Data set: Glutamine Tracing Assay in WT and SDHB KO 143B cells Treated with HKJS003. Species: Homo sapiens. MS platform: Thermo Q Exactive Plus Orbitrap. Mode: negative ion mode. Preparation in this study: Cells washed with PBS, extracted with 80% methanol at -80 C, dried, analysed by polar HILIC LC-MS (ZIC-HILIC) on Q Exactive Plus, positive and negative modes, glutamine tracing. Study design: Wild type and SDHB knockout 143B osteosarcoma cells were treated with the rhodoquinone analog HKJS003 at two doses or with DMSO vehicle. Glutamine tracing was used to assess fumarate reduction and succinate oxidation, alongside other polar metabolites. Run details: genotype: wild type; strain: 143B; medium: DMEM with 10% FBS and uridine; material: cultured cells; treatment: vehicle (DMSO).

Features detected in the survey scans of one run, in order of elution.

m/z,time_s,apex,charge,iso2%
152.082,170,7.7e4,-,-
120.032,170,7.5e4,-,-
188.082,170,7.2e4,-,-
221.068,170,6.8e4,-,-
296.127,170,6.7e4,-,-
176.093,170,6.2e4,-,-
194.057,170,5.7e4,-,-
129.030,170,5.6e4,-,-
110.939,172,8.9e4,-,-
168.049,172,6.0e4,-,-
117.019,173,1.7e5,-,-
220.065,173,1.3e5,-,-
111.044,173,8.2e4,-,-
136.039,173,8.1e4,-,-
139.975,173,7.4e4,-,-
93.028,173,5.6e4,-,-
206.163,175,7.3e4,-,-
241.073,175,7.1e4,-,-
160.070,176,9.8e4,-,-
113.060,176,9.4e4,-,-
153.091,176,6.6e4,-,-
180.041,176,6.0e4,-,-
117.020,178,2.1e5,-,-
106.044,178,1.1e5,-,-
148.070,178,7.4e4,-,-
176.065,178,6.8e4,-,-
111.008,178,6.3e4,-,-
127.039,179,7.6e4,-,-
207.012,179,7.4e4,-,-
396.146,179,6.0e4,-,-
169.123,181,7.1e4,-,-
99.925,181,5.9e4,-,-
85.998,182,1.8e5,-,-
209.045,182,1.3e5,-,-
126.055,182,8.6e4,-,-
134.894,182,8.4e4,-,-
140.034,182,8.2e4,-,-
101.982,182,7.2e4,-,-
159.102,182,7.0e4,-,-
117.020,184,2.9e5,-,-
106.036,184,1.1e5,-,-
178.073,184,1.0e5,-,-
97.028,184,6.0e4,-,-
158.054,185,1.6e5,-,-
106.043,185,1.4e5,-,-
149.082,185,1.3e5,-,-
124.039,185,9.5e4,-,-
106.048,185,9.1e4,-,-
189.089,185,8.8e4,-,-
148.070,185,8.7e4,-,-
151.039,185,8.3e4,-,-
215.057,185,7.6e4,-,-
174.030,185,7.4e4,-,-
169.061,185,7.1e4,-,-
139.975,185,6.3e4,-,-
178.050,188,3.4e5,-,-
150.001,188,6.2e4,-,-
164.115,188,6.2e4,-,-
135.030,189,4.3e5,-,-
225.089,189,4.3e5,-,-
138.030,189,4.3e5,-,-
216.089,189,4.2e5,-,-
191.057,189,4.0e5,-,-
214.073,189,3.8e5,-,-
188.057,189,3.3e5,-,-
228.089,189,3.3e5,-,-
159.030,189,3.2e5,-,-
174.067,189,3.1e5,-,-
196.062,189,3.0e5,-,-
211.073,189,3.0e5,-,-
147.030,189,2.9e5,-,-
203.093,189,2.9e5,-,-
178.061,189,2.8e5,-,-
188.093,189,2.7e5,-,-
200.057,189,2.6e5,-,-
155.035,189,2.6e5,-,-
169.051,189,2.6e5,-,-
142.040,189,2.5e5,-,-
199.062,189,2.4e5,-,-
100.998,189,2.3e5,-,-
230.105,189,2.3e5,-,-
239.105,189,2.3e5,-,-
185.046,189,2.3e5,-,-
243.100,189,2.3e5,-,-
193.073,189,2.2e5,-,-
182.047,189,2.2e5,-,-
205.073,189,2.2e5,-,-
226.073,189,2.0e5,-,-
223.074,189,2.0e5,-,-
172.070,189,1.9e5,-,-
242.105,189,1.8e5,-,-
176.057,189,1.8e5,-,-
224.094,189,1.8e5,-,-
137.046,189,1.8e5,-,-
170.046,189,1.8e5,-,-
108.032,189,1.8e5,-,-
187.073,189,1.7e5,-,-
227.105,189,1.7e5,-,-
115.029,189,1.7e5,-,-
79.029,189,1.7e5,-,-
147.055,189,1.6e5,-,-
229.084,189,1.6e5,-,-
146.046,189,1.6e5,-,-
212.057,189,1.6e5,-,-
218.068,189,1.6e5,-,-
149.054,189,1.6e5,-,-
251.105,189,1.6e5,-,-
189.041,189,1.5e5,-,-
172.051,189,1.5e5,-,-
207.088,189,1.4e5,-,-
197.083,189,1.4e5,-,-
119.048,189,1.4e5,-,-
217.073,189,1.4e5,-,-
135.038,189,1.4e5,-,-
119.035,189,1.4e5,-,-
174.041,189,1.4e5,-,-
267.100,189,1.3e5,-,-
190.061,189,1.3e5,-,-
151.070,189,1.3e5,-,-
144.019,189,1.2e5,-,-
219.088,189,1.2e5,-,-
134.054,189,1.2e5,-,-
244.084,189,1.1e5,-,-
123.066,189,1.0e5,-,-
187.081,189,9.8e4,-,-
246.100,189,9.7e4,-,-
113.023,189,9.4e4,-,-
124.059,189,8.8e4,-,-
176.065,189,8.8e4,-,-
129.029,189,8.7e4,-,-
116.079,189,8.7e4,-,-
239.069,189,8.7e4,-,-
211.134,189,8.4e4,-,-
206.068,189,8.3e4,-,-
152.082,189,8.3e4,-,-
240.100,189,8.2e4,-,-
164.065,189,8.1e4,-,-
231.100,189,8.1e4,-,-
268.095,189,8.1e4,-,-
154.025,189,8.0e4,-,-
216.052,189,7.9e4,-,-
125.071,189,7.7e4,-,-
221.104,189,7.4e4,-,-
227.094,189,7.3e4,-,-
244.120,189,6.8e4,-,-
283.132,189,6.8e4,-,-
101.034,189,6.8e4,-,-
241.121,189,6.7e4,-,-
284.127,189,6.4e4,-,-
235.074,189,6.3e4,-,-
257.079,189,6.0e4,-,-
103.998,189,5.8e4,-,-
235.083,189,5.8e4,-,-
280.132,189,5.8e4,-,-
234.100,189,5.7e4,-,-
228.052,189,5.7e4,-,-
273.111,189,5.6e4,-,-
245.079,189,5.6e4,-,-
89.013,191,3.2e5,-,-
143.036,191,2.0e5,-,-
188.082,191,9.9e4,-,-
192.061,191,9.7e4,-,-
213.149,191,9.0e4,-,-
139.062,191,8.3e4,-,-
197.058,191,8.2e4,-,-
186.157,191,7.4e4,-,-
164.057,191,7.2e4,-,-
149.071,191,6.6e4,-,-
117.019,192,2.6e5,-,-
215.093,192,1.5e5,-,-
137.940,192,1.1e5,-,-
106.048,192,1.1e5,-,-
215.068,192,9.9e4,-,-
195.067,192,8.5e4,-,-
220.084,192,8.1e4,-,-
206.163,192,7.4e4,-,-
179.093,192,6.7e4,-,-
135.011,195,3.6e5,-,-
200.173,197,8.2e4,-,-
159.102,197,7.2e4,-,-
151.039,197,6.1e4,-,-
352.041,197,6.5e4,-,-
132.029,198,9.9e4,-,-
71.013,198,9.3e4,-,-
145.086,198,8.7e4,-,-
375.031,198,8.6e4,-,-
355.055,198,7.1e4,-,-
127.039,198,7.0e4,-,-
241.084,199,2.5e5,-,-
107.037,199,2.3e5,-,-
97.003,199,1.8e5,-,-
143.036,199,1.5e5,-,-
185.046,199,1.4e5,-,-
176.020,199,1.3e5,-,-
238.109,199,1.3e5,-,-
187.073,199,1.2e5,-,-
119.035,199,1.2e5,-,-
124.014,199,1.2e5,-,-
121.003,199,1.1e5,-,-
187.081,199,1.0e5,-,-
